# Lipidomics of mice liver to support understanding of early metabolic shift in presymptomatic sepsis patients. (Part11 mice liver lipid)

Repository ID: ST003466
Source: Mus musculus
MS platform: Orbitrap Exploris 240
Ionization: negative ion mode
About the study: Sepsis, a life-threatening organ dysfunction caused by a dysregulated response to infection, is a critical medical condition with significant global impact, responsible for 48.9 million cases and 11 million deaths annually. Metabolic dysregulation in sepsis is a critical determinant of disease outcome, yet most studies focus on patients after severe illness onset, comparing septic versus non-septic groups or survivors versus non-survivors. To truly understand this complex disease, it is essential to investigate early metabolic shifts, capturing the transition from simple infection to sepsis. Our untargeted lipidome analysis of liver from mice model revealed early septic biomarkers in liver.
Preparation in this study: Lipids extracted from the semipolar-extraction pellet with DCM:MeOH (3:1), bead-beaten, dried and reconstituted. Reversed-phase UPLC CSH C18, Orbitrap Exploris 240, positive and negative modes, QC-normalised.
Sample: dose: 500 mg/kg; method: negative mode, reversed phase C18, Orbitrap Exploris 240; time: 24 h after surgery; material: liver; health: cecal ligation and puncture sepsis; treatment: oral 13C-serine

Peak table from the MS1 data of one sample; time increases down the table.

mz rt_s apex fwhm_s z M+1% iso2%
327.993 51 6.4e4 3 - - -
459.039 51 1.3e5 9 1 37 -
461.001 51 5.6e4 3 - - -
311.169 52 2.9e5 6 1 18 -
479.030 53 2.0e5 2 1 32 -
497.034 53 1.5e5 3 - - -
473.054 53 1.5e5 3 - - -
470.978 53 1.4e5 3 - - -
313.078 53 1.4e5 4 - - -
396.001 53 1.3e5 3 1 40 -
441.937 53 1.3e5 3 - - -
497.955 53 1.2e5 3 - - -
401.052 53 1.1e5 3 - - -
442.025 53 1.0e5 3 - - -
460.949 53 1.0e5 3 - - -
445.059 53 9.2e4 3 - - -
451.966 53 7.9e4 3 - - -
445.977 53 7.5e4 3 - - -
499.952 53 6.4e4 3 - - -
388.155 53 2.7e5 4 1 33 -
403.048 53 9.1e4 3 - - -
297.047 53 8.9e4 6 - - -
628.807 53 5.6e4 20 - - -
586.315 54 8.9e4 3 - - -
210.012 55 9.5e4 3 - - -
465.014 55 7.6e4 3 - - -
280.941 55 6.0e4 70 - - -
423.928 55 2.1e5 3 1 25 82
443.985 55 1.8e5 3 1 22 -
387.036 55 6.3e4 3 - - -
562.315 57 7.8e4 5 - - -
479.030 57 8.3e4 5 - - -
459.001 58 6.8e4 4 - - -
326.188 58 5.8e4 16 - - -
810.275 59 1.9e5 3 - - -
602.302 59 1.1e5 4 - - -
748.305 59 1.0e5 3 1 39 -
212.911 59 9.7e4 27 - - -
201.071 59 8.1e4 10 - - -
878.262 59 7.0e4 3 - - -
